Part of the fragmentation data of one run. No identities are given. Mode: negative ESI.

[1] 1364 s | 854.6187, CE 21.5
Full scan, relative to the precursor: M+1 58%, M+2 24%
over 60%: 158.9744 | 25 to 60%: 115.9193 | 5 to 25%: 100.9322

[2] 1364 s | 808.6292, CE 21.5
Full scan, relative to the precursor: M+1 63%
over 60%: 112.9842 | 5 to 25%: 68.9942

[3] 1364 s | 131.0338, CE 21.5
over 60%: 113.9249 | 25 to 60%: 87.0437 99.9243 | 5 to 25%: 53.0324 68.9720 85.0643 131.0339

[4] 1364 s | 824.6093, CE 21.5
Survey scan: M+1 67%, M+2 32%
over 60%: 158.9745 | 25 to 60%: 115.9194 | 5 to 25%: 100.9322

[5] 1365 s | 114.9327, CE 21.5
over 60%: 114.9328 | 25 to 60%: 99.9243 | 5 to 25%: 68.9943 97.9300

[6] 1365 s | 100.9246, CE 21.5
over 60%: 100.9246 | 25 to 60%: 68.9666 | up to 5%: 83.9293

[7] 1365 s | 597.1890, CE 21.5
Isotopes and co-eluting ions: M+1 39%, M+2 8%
over 60%: 158.9745 | 25 to 60%: 115.9194 | 5 to 25%: 100.9321 112.9842

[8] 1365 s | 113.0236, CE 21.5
over 60%: 68.9943

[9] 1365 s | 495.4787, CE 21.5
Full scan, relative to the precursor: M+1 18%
over 60%: 495.4783 | 5 to 25%: 55.0542 59.0125 | up to 5%: 55.0518 72.0163 228.2890

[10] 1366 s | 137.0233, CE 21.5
over 60%: 93.0331 137.0231 | 5 to 25%: 108.0200 128.0687

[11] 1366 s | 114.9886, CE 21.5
over 60%: 99.9243 | 25 to 60%: 68.9942 | 5 to 25%: 97.9300

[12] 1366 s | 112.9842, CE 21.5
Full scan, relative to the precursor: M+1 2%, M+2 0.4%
over 60%: 68.9943 | 5 to 25%: 112.9842

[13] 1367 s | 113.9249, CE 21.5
over 60%: 113.9249 | 25 to 60%: 68.9943 69.9976 | 5 to 25%: 70.8783 97.9299

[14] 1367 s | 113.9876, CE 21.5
over 60%: 68.9943 69.9976 | 5 to 25%: 59.0487 97.9300 113.9875 | up to 5%: 57.0331

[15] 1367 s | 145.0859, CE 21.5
over 60%: 100.9322 115.9194 | 5 to 25%: 99.9243 101.9322 116.9195 | up to 5%: 83.0487 101.0595 116.9273

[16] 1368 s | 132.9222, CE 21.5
over 60%: 115.9194 | 5 to 25%: 100.9322 132.9222

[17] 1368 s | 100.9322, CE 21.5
over 60%: 100.9322 | 25 to 60%: 99.9244 100.9246 | up to 5%: 100.9657

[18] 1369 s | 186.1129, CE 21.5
over 60%: 186.1127 | 25 to 60%: 125.0959 | 5 to 25%: 142.8970 158.8920 | up to 5%: 139.8885

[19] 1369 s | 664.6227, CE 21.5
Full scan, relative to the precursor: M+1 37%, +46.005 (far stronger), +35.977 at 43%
over 60%: 664.6251 | 5 to 25%: 265.2174 367.3578 410.4005 422.4005 | up to 5%: 253.2159 314.2702 366.3745 392.3895 408.3846 628.6036 632.6000 646.6135

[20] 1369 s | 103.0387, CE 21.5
over 60%: 57.0331 | 25 to 60%: 59.0486 100.9244 103.0385 | 5 to 25%: 99.9242

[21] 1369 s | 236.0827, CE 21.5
over 60%: 176.0243 178.0399 | 25 to 60%: 174.0086 | 5 to 25%: 91.9299 103.9188 107.9249 162.8931 203.9406 204.9399 236.0836

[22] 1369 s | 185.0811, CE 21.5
over 60%: 141.0910 156.8937 | 25 to 60%: 140.8989 185.0816 | 5 to 25%: 52.9893 97.0642 123.0797 125.0961 138.8897 167.0705

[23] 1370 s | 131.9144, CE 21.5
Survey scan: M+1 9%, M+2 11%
over 60%: 115.9194 | 5 to 25%: 99.9243 100.9321

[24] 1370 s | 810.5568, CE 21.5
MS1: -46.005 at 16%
over 60%: 115.9193 144.9223 | 25 to 60%: 100.9324 | 5 to 25%: 144.9590 | up to 5%: 154.0047 369.8492 453.9203 790.6989

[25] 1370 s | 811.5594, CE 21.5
over 60%: 68.9271 | 25 to 60%: 115.9193 144.9223 | 5 to 25%: 100.9322 116.9195 125.0959 145.9224 499.3633 527.3951 765.6301

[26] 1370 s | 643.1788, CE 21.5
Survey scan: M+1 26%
over 60%: 115.9193 158.9744 | 5 to 25%: 100.9322 361.2807 495.4483 539.4265

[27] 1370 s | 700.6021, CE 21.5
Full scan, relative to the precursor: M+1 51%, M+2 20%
over 60%: 700.6069 | 25 to 60%: 164.1963 272.2114 290.3363 295.7792 394.1429 459.2773 664.6328

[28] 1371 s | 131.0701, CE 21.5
over 60%: 113.9248 | 25 to 60%: 87.0436 99.9243 131.0701 | 5 to 25%: 81.0186 85.0644 87.0392 98.9375 99.9187

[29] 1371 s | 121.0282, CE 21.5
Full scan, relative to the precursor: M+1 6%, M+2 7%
over 60%: 121.0282 | 5 to 25%: 94.0282 | up to 5%: 79.9869 97.1275

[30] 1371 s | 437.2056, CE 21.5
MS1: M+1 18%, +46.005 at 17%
over 60%: 112.9842 | 25 to 60%: 69.2533 | 5 to 25%: 68.9941 97.2654

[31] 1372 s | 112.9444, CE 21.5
over 60%: 68.9942

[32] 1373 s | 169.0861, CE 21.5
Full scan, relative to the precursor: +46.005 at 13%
over 60%: 125.0959 | 25 to 60%: 169.0861 | 5 to 25%: 70.9523 70.9564 71.0486 97.0642 125.0597 | up to 5%: 123.0799

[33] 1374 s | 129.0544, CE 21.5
over 60%: 69.0142 | 5 to 25%: 85.0281 99.9244 | up to 5%: 129.0547

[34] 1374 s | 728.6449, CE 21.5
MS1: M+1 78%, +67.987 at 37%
over 60%: 682.6357 | 5 to 25%: 61.9869

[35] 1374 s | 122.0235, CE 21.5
over 60%: 122.0238 | 25 to 60%: 94.0284 | 5 to 25%: 65.9096

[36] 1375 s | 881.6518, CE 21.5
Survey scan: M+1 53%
over 60%: 219.2587 219.2788 279.2328 | 25 to 60%: 183.9704 190.0700 272.7837 596.7396

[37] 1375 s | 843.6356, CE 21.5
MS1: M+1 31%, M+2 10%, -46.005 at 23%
over 60%: 158.9744 | 25 to 60%: 115.9193 159.9753 | 5 to 25%: 100.9323 116.9195 | up to 5%: 101.9324

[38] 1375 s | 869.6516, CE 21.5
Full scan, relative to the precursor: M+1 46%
over 60%: 103.0580 112.1542 158.9749 398.6721 590.6887

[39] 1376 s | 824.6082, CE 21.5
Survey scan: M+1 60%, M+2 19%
over 60%: 158.9745 | 25 to 60%: 115.9194 | 5 to 25%: 100.9322

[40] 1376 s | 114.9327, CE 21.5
over 60%: 114.9328 | 25 to 60%: 99.9244 | 5 to 25%: 68.9943 97.9299

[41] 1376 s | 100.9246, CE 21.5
over 60%: 100.9322 | 25 to 60%: 99.9243 100.9246 | up to 5%: 100.9031 100.9653 101.0228

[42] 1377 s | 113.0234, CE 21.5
over 60%: 68.9943

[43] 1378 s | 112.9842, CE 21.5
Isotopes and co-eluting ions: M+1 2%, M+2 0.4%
over 60%: 68.9942 | 5 to 25%: 112.9842

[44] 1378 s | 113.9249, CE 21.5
over 60%: 68.9942 113.9249 | 25 to 60%: 69.9976 | 5 to 25%: 70.8807 97.9299

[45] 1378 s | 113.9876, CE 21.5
over 60%: 68.9942 69.9976 | 5 to 25%: 97.9297 113.9875 | up to 5%: 59.0487

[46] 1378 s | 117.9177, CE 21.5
over 60%: 99.9243 | 25 to 60%: 117.9178 | 5 to 25%: 100.9246 | up to 5%: 101.9226

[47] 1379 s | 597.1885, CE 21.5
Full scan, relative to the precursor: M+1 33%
over 60%: 158.9745 | 25 to 60%: 115.9193 | 5 to 25%: 100.9323 112.9844 407.4317 | up to 5%: 59.9172 120.9918 157.0828 163.1416 198.9047 213.0030 292.8961

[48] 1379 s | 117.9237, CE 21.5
over 60%: 99.9244 117.9274 | 5 to 25%: 100.9245

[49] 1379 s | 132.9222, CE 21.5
over 60%: 115.9193 | 5 to 25%: 100.9321 132.9222 | up to 5%: 116.9194

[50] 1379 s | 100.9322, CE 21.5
over 60%: 100.9321 | 25 to 60%: 99.9243 100.9246 | up to 5%: 100.9664

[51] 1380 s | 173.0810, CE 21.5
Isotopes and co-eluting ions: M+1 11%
over 60%: 173.0810 | 25 to 60%: 111.0802 | 5 to 25%: 59.0123 99.9243 115.9195 116.9271 129.8779 | up to 5%: 78.9827 90.0876 96.8825 127.1111 129.0542 129.0910 156.8938

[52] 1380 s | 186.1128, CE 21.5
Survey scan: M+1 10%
over 60%: 186.1127 | 25 to 60%: 125.0959 158.8918 | 5 to 25%: 142.8970 | up to 5%: 97.0643 139.8883 141.9045 142.1228

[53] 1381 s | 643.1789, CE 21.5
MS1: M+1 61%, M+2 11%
over 60%: 158.9744 | 25 to 60%: 115.9193 | 5 to 25%: 100.9323

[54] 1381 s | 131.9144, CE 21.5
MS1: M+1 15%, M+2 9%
over 60%: 115.9193 | 5 to 25%: 99.9243 100.9321

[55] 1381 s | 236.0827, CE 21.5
over 60%: 176.0245 178.0400 | 25 to 60%: 236.0836 | 5 to 25%: 91.9299 93.8731 103.9188 104.9270 174.0089 203.9414 204.9396

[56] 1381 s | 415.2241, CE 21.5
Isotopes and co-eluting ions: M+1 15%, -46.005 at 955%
over 60%: 71.0175 | 25 to 60%: 71.0217 | 5 to 25%: 75.9602 116.8710 156.9785 263.9448

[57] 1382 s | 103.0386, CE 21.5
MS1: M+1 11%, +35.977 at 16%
over 60%: 57.0331 | 25 to 60%: 100.9244 103.0387 | 5 to 25%: 59.0487 99.9242

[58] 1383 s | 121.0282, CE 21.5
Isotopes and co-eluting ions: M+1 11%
over 60%: 121.0282 | 5 to 25%: 97.2655 | up to 5%: 60.8542 75.5438 94.0285 98.8356

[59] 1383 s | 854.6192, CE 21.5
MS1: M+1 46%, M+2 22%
over 60%: 158.9745 | 25 to 60%: 115.9194 | 5 to 25%: 100.9321 | up to 5%: 279.2331

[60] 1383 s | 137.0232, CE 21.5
over 60%: 93.0330 137.0232 | 5 to 25%: 92.0103 108.0202

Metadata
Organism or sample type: Solanum lycopersicum
Acquired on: Thermo Q Exactive Plus Orbitrap
Sample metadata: strain: Moneymaker; extract: isopropanol/chloroform/methanol lipid extraction; material: roots; method: C30 reversed phase, negative mode; treatment: hypoxia (48 h waterlogging); chromatography: Reversed phase; Thermo Accucore C30 (150 x 2.1mm,2.6um)
Dataset: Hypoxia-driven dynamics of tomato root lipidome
